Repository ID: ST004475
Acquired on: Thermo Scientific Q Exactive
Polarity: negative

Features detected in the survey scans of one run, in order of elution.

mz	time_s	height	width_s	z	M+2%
145.989	448	1.2e5	5	-	-
275.150	448	3.0e4	101	-	-
231.023	449	1.5e5	11	-	-
337.063	449	9.0e4	8	-	-
359.045	449	7.0e4	7	-	-
182.009	449	3.2e4	21	-	-
228.049	450	2.1e5	14	1	-
315.081	450	9.1e4	8	-	-
147.043	450	4.5e4	9	-	-
206.058	450	4.4e4	10	-	-
366.990	450	3.7e4	32	-	-
167.851	450	9.2e4	154	-	-
98.056	450	5.4e4	4	-	-
253.005	450	3.3e4	17	-	-
183.992	450	2.9e4	94	-	-
332.034	451	5.2e4	18	-	-
132.966	451	2.0e5	9	-	-
248.973	451	2.8e4	47	-	-
140.964	452	3.5e5	4	-	-
123.858	452	1.1e5	5	-	-
208.020	452	3.3e4	20	-	-
132.965	453	2.3e5	3	-	-
305.903	453	4.9e4	14	-	-
497.093	453	4.8e4	12	-	-
475.111	453	4.1e4	11	-	-
100.040	454	2.9e4	16	-	-
519.075	454	3.8e4	13	-	-
304.061	455	6.0e4	21	-	-
317.160	455	3.2e4	86	-	-
173.057	456	4.2e4	12	-	-
657.124	456	3.2e4	13	-	-
141.036	456	3.1e4	6	-	-
307.076	456	4.9e4	12	-	-
309.076	456	4.1e4	14	-	-
613.160	456	3.5e4	7	-	-
344.032	456	3.4e4	14	-	-
132.992	456	3.2e4	36	-	-
288.066	456	2.8e4	18	-	-
272.089	457	1.7e5	13	1	-
321.087	457	1.3e5	23	-	-
122.025	457	9.1e4	2	-	-
279.035	457	5.9e4	11	-	-
307.073	457	5.0e4	14	-	-
679.106	457	4.0e4	11	-	-
635.142	457	3.9e4	11	-	-
113.989	457	3.1e4	130	-	-
432.043	457	5.1e4	27	-	-
413.170	457	4.6e4	18	-	-
72.993	458	1.3e5	17	-	-
159.011	458	8.6e4	14	-	-
100.004	458	8.1e4	45	-	-
410.062	458	7.5e4	20	-	-
236.988	458	5.0e4	13	-	-
330.054	458	3.2e4	22	-	-
361.996	458	2.9e4	5	-	-
224.068	458	2.9e4	24	-	-
111.947	459	5.4e4	30	-	-
217.992	459	4.0e4	12	-	-
350.040	459	1.6e5	26	1	-
126.056	459	1.4e5	409	-	-
95.952	459	1.1e5	29	-	-
71.014	460	2.3e5	23	-	-
140.963	460	3.5e5	7	-	-
305.906	460	5.8e4	7	-	-
135.021	460	3.2e4	17	-	-
125.950	461	3.6e4	21	-	-
329.062	461	6.6e4	20	-	-
403.555	461	4.6e4	12	-	-
353.149	461	3.9e4	15	-	-
306.041	461	3.4e4	16	-	-
410.563	462	4.3e4	7	-	-
79.957	463	1.1e5	40	-	-
306.250	463	3.9e4	7	-	-
133.063	464	2.9e5	3	-	-
261.134	465	3.0e4	132	-	-
125.855	466	7.2e4	11	-	-
372.022	466	5.4e4	26	-	-
88.040	466	1.2e5	35	-	-
83.001	466	4.3e4	12	-	-
141.036	466	3.3e4	10	-	-
133.064	467	2.5e5	5	-	-
236.015	467	3.6e4	25	-	-
247.971	467	6.5e4	24	-	-
140.963	468	2.4e5	3	-	-
133.063	469	2.3e5	4	-	-
267.066	469	3.3e4	5	-	-
141.071	469	3.5e5	4	-	-
123.946	469	9.6e4	10	-	-
125.945	469	8.6e4	30	-	-
83.049	469	5.2e4	39	-	-
105.961	471	4.9e4	151	-	-
133.034	476	3.6e4	15	-	-
182.043	476	2.9e4	14	-	-
160.061	476	2.7e5	14	-	-
121.032	477	7.0e4	35	-	-
124.984	477	4.4e4	110	-	-
145.971	477	2.9e4	59	-	-
141.071	481	3.4e5	2	-	-
301.166	481	3.5e4	60	-	-
394.136	481	3.4e4	8	-	-
299.202	484	2.8e4	105	-	-
243.010	485	1.4e5	560	-	-
83.049	485	4.7e4	5	-	-
188.939	485	3.3e4	53	-	-
286.974	486	6.5e4	61	-	-
157.871	487	9.0e4	57	-	-
176.984	487	3.5e4	84	-	-
144.975	490	3.6e4	42	-	-
122.033	490	2.0e5	129	-	-
310.935	490	4.3e4	38	-	-
352.946	490	3.1e4	55	-	-
242.176	491	7.6e4	117	-	-
123.947	492	1.0e5	14	-	-
125.946	492	7.6e4	14	-	-
228.932	492	6.3e4	52	-	-
294.904	492	3.2e4	35	-	-
204.971	493	1.5e5	64	-	-
175.036	493	4.6e4	8	-	-
607.077	493	3.8e4	8	-	-
162.960	493	9.9e4	58	-	-
84.022	493	3.5e4	58	-	-
141.071	494	2.8e5	4	-	-
606.074	495	1.6e5	9	-	-
302.533	495	7.3e4	8	-	-
219.562	495	5.6e4	5	-	-
383.052	495	5.3e4	8	-	-
123.858	495	1.2e5	21	-	-
84.028	496	1.5e5	545	-	-
125.855	496	9.2e4	21	-	-
83.001	496	6.0e4	17	-	-
382.550	496	2.7e5	7	-	-
413.124	496	8.2e4	7	-	-
277.129	496	8.0e4	103	-	-
141.071	497	2.8e5	3	-	-
206.058	497	6.0e4	6	-	-
283.029	497	3.0e4	51	-	-
403.556	498	1.4e5	6	2	-
243.027	498	3.1e4	11	-	-
304.115	499	6.9e4	7	-	-
141.035	499	2.9e4	22	-	-
133.063	499	6.0e4	11	-	-
270.942	499	5.9e4	52	-	-
134.866	500	2.5e5	70	-	-
275.114	501	2.8e4	120	-	-
226.801	502	1.4e5	62	-	-
335.065	502	5.9e4	10	-	-
83.049	502	5.7e4	11	-	-
176.817	502	3.3e4	28	-	-
125.945	504	9.6e4	11	-	-
227.794	504	5.2e4	38	-	-
179.038	504	2.4e5	84	-	-
98.956	504	2.3e5	7	-	-
225.796	504	1.8e5	53	-	-
118.942	504	8.0e4	7	-	-
178.815	504	5.5e4	36	-	-
172.961	504	4.7e4	32	-	-
97.960	504	3.8e4	7	-	-
173.956	505	3.3e5	74	-	-
200.945	505	2.0e5	7	-	-
178.963	505	1.2e5	7	-	-
136.862	505	8.8e4	60	-	-
159.869	505	6.0e4	70	-	-
216.909	505	5.5e4	4	-	-
238.891	505	4.1e4	4	-	-
249.840	505	3.8e4	52	-	-
194.928	505	3.0e4	4	-	-
240.938	505	2.9e4	9	-	-
181.938	505	2.9e4	5	-	-
224.803	505	3.3e5	57	-	-
217.836	505	1.7e5	89	-	-
157.872	505	1.6e5	60	-	-
216.830	505	8.9e4	63	-	-
282.948	505	7.6e4	10	-	-
138.860	505	5.8e4	57	-	-
217.108	505	4.9e4	75	-	-
98.964	505	4.3e4	7	-	-
260.873	505	3.6e4	5	-	-
123.946	506	1.2e5	11	-	-
247.843	506	1.0e5	52	-	-
136.863	507	2.7e5	61	-	-
202.026	507	7.9e4	57	-	-
189.052	507	4.5e4	7	-	-
96.930	507	4.1e4	10	-	-
203.930	507	2.8e4	70	-	-
228.799	508	4.6e4	37	-	-
192.988	508	2.9e4	13	-	-
123.858	509	1.3e5	11	-	-
125.855	509	9.7e4	11	-	-
83.001	509	5.3e4	35	-	-
118.993	509	3.7e4	41	-	-
132.965	509	3.5e4	23	-	-
613.140	509	3.2e4	9	-	-
78.959	510	2.7e5	15	-	-
105.038	511	4.0e4	86	-	-
191.092	511	3.2e4	115	-	-
122.033	514	2.0e5	137	-	-
106.041	514	1.4e5	112	-	-
270.003	516	1.8e5	53	-	-
766.108	516	3.5e4	8	-	-
428.059	516	3.2e4	8	-	-
383.052	516	1.4e5	8	2	-
92.025	516	5.8e4	67	-	-
141.070	517	3.2e5	5	-	-
219.562	517	7.0e4	5	-	-
271.999	517	6.7e4	44	-	-
156.998	517	4.7e4	3	-	-
440.132	517	3.5e4	5	-	-
140.962	517	1.5e5	5	-	-
302.534	517	9.8e4	7	2	-
125.945	517	9.0e4	5	-	-
151.026	517	6.7e4	39	-	-
628.056	517	5.5e4	7	-	-
393.541	517	3.6e4	6	-	-
175.025	519	5.1e4	8	-	-
154.062	519	2.3e5	77	1	-
123.946	519	1.2e5	5	-	-
174.016	519	3.5e4	7	-	-
141.071	520	3.1e5	10	-	-
171.006	520	3.0e5	10	-	-
245.845	520	1.1e5	52	-	-
156.999	520	4.9e4	7	-	-
83.049	520	4.2e4	20	-	-
119.077	520	3.7e4	21	-	-
159.887	520	3.8e4	37	-	-
202.029	520	3.5e4	52	-	-
125.946	521	8.1e4	19	-	-
122.025	522	5.6e4	53	-	-
333.059	523	3.0e5	7	1	-
140.963	523	3.4e5	2	-	-
217.072	523	5.5e4	12	-	-
540.053	524	1.8e5	9	1	-
177.077	524	7.2e4	117	-	-
299.006	525	8.2e4	59	-	-
744.105	525	5.4e4	8	-	-
123.858	525	1.2e5	22	-	-
684.084	525	4.1e4	11	-	-
83.001	526	4.5e4	23	-	-
120.988	526	2.9e4	136	-	-
140.964	526	3.5e5	11	1	-
141.070	527	2.8e5	3	-	-
236.879	527	1.4e5	45	-	-
156.999	527	4.8e4	11	-	-
229.012	528	4.7e4	10	-	-
179.038	529	2.3e5	23	-	-
238.877	529	1.1e5	47	-	-
337.001	529	3.9e4	11	-	-
125.097	529	3.4e4	27	-	-
161.936	529	6.9e4	13	-	-
156.912	529	4.2e4	55	-	-
132.982	530	5.7e4	53	-	-
142.925	530	5.2e4	13	-	-
220.996	530	4.9e4	50	-	-
118.994	530	3.4e4	5	-	-
184.919	530	3.2e4	16	-	-
219.007	530	2.8e4	55	-	-
125.855	531	8.7e4	26	-	-
156.945	531	4.1e4	18	-	-
118.927	531	4.0e4	20	-	-
182.920	531	3.7e4	42	-	-
140.963	531	3.3e5	8	-	-
256.996	531	4.6e4	50	-	-
159.939	532	2.5e5	17	-	-
180.924	532	2.2e5	23	-	-
218.006	532	1.4e5	55	-	-
179.919	532	5.8e4	33	-	-
613.140	532	7.6e4	7	-	-
323.029	532	7.5e4	12	-	-
182.922	532	6.8e4	16	-	-
105.955	533	2.1e5	47	-	-
114.934	533	7.9e4	23	-	-
141.921	534	3.9e4	18	-	-
174.992	535	2.7e5	59	-	-
129.019	535	2.6e5	21	1	-
100.926	535	9.1e4	19	-	-
187.905	535	8.3e4	20	-	-
111.009	535	6.6e4	11	-	-
97.931	536	4.8e4	20	-	-
141.070	537	2.7e5	8	-	-
181.014	537	3.1e4	55	-	-
587.029	537	1.0e5	7	-	-
144.916	537	7.6e4	21	-	-
165.019	540	2.1e5	13	-	-
115.004	542	1.7e5	12	-	-
205.072	542	1.3e5	9	-	-
203.056	542	7.0e4	38	-	-
123.859	542	4.7e4	7	-	-
125.855	542	3.7e4	7	-	-
83.001	542	3.7e4	7	-	-
140.964	543	1.9e5	9	-	-
189.040	543	6.9e4	25	-	-
119.077	543	2.9e4	7	-	-
175.061	543	1.2e5	61	-	-
198.954	543	4.5e4	44	-	-
161.046	544	2.9e5	12	-	-
115.004	544	1.9e5	2	-	-
119.076	544	3.4e4	15	-	-
131.035	545	2.5e5	11	1	-
98.972	546	1.9e5	12	-	-
191.056	546	8.5e4	21	-	-
297.107	546	4.6e4	8	-	-
141.071	547	2.2e5	9	-	-
304.061	547	5.8e4	7	-	-
83.049	547	4.6e4	24	-	-
96.976	547	1.3e5	33	-	-
354.061	547	2.9e4	6	-	-
123.027	548	1.6e5	38	-	-
177.040	548	6.9e4	23	-	-
410.563	549	3.2e4	6	-	-
148.033	550	3.4e4	26	-	-
140.963	550	2.2e5	6	-	-
83.001	550	4.8e4	36	-	-
205.035	551	4.9e4	14	-	-
123.947	552	3.4e4	20	-	-
141.071	552	2.1e5	4	-	-
166.975	553	3.4e5	8	1	-
179.038	553	2.6e5	28	-	-
188.957	553	3.5e4	8	-	-
141.070	555	2.2e5	7	-	-
448.004	555	6.5e4	14	-	-
140.964	556	2.2e5	6	-	-
83.001	556	4.2e4	4	-	-
123.859	556	3.4e4	4	-	-
505.979	557	1.5e5	6	-	-
168.043	558	3.2e4	15	-	-
252.988	558	4.7e4	5	-	-
338.067	562	6.1e4	6	-	-
159.894	562	3.5e4	18	-	-
162.893	562	5.8e4	16	-	-
160.893	562	3.6e4	16	-	-
156.895	563	3.6e4	15	-	-
83.050	564	3.9e4	23	-	-
432.558	564	2.9e4	4	-	-
410.563	564	1.0e5	5	-	-
156.999	564	7.6e4	48	-	-
140.963	565	2.2e5	20	1	-
179.038	565	2.6e5	8	-	-
289.033	566	4.8e4	12	-	-
362.051	571	3.2e4	12	-	-
148.906	572	1.3e5	9	-	-
282.958	572	5.0e4	10	-	-
289.115	573	5.7e4	9	-	-
100.926	573	5.4e4	15	-	-
142.925	574	5.4e4	14	-	-
171.911	574	4.9e4	14	-	-
425.081	574	4.8e4	21	-	-
135.895	574	4.4e4	12	-	-
83.050	574	3.0e4	7	-	-
161.936	574	9.8e4	13	-	-
174.934	574	4.6e4	14	-	-
162.931	574	3.6e4	10	-	-
156.945	575	5.9e4	14	-	-
159.939	575	3.4e5	13	-	-
114.934	575	1.4e5	13	-	-
136.892	575	1.2e5	13	-	-
194.906	576	2.9e5	15	-	-
117.929	576	2.7e5	15	-	-
161.914	577	1.0e5	13	-	-
136.863	577	2.9e4	4	-	-
115.921	577	9.0e4	14	-	-
118.927	577	8.2e4	13	-	-
236.953	577	5.4e4	13	-	-
97.001	578	1.3e5	2	-	-
216.854	578	4.4e4	10	-	-
96.940	578	1.3e5	2	-	-
604.070	578	4.8e4	6	-	-
195.906	578	4.1e4	13	-	-
184.986	580	2.2e5	33	-	-
175.025	580	9.7e4	15	-	-
289.512	580	9.5e4	6	2	-
300.001	580	4.8e4	5	-	-
323.029	580	3.9e4	7	-	-
96.939	581	2.8e5	8	-	-
113.025	581	1.2e5	21	-	-
78.936	581	7.3e4	4	-	-
601.009	581	6.2e4	7	-	-
197.895	581	5.1e4	14	-	-
190.935	581	4.2e4	8	-	-
118.993	581	3.7e4	4	-	-
78.982	581	3.3e4	4	-	-
194.937	581	4.2e4	20	-	-
211.001	581	3.0e4	20	-	-
97.000	582	3.0e5	8	-	-
141.070	583	2.1e5	14	-	-
78.981	583	7.8e4	4	-	-
83.049	583	4.5e4	32	-	-
191.104	583	4.3e4	23	-	-
136.863	583	4.4e4	7	-	-
265.042	584	6.5e4	9	-	-
262.032	584	3.1e4	11	-	-
97.974	584	3.4e4	33	-	-
259.022	585	2.5e5	10	1	-
174.947	585	2.4e5	55	-	-
98.974	585	1.9e5	43	-	-
111.009	586	3.4e5	42	1	-
294.993	586	9.3e4	18	-	-
173.009	586	4.9e4	25	-	-
140.977	586	4.6e4	38	-	-
337.040	586	4.0e4	17	-	-
140.963	586	2.1e5	12	-	-
254.913	586	5.7e4	28	-	-
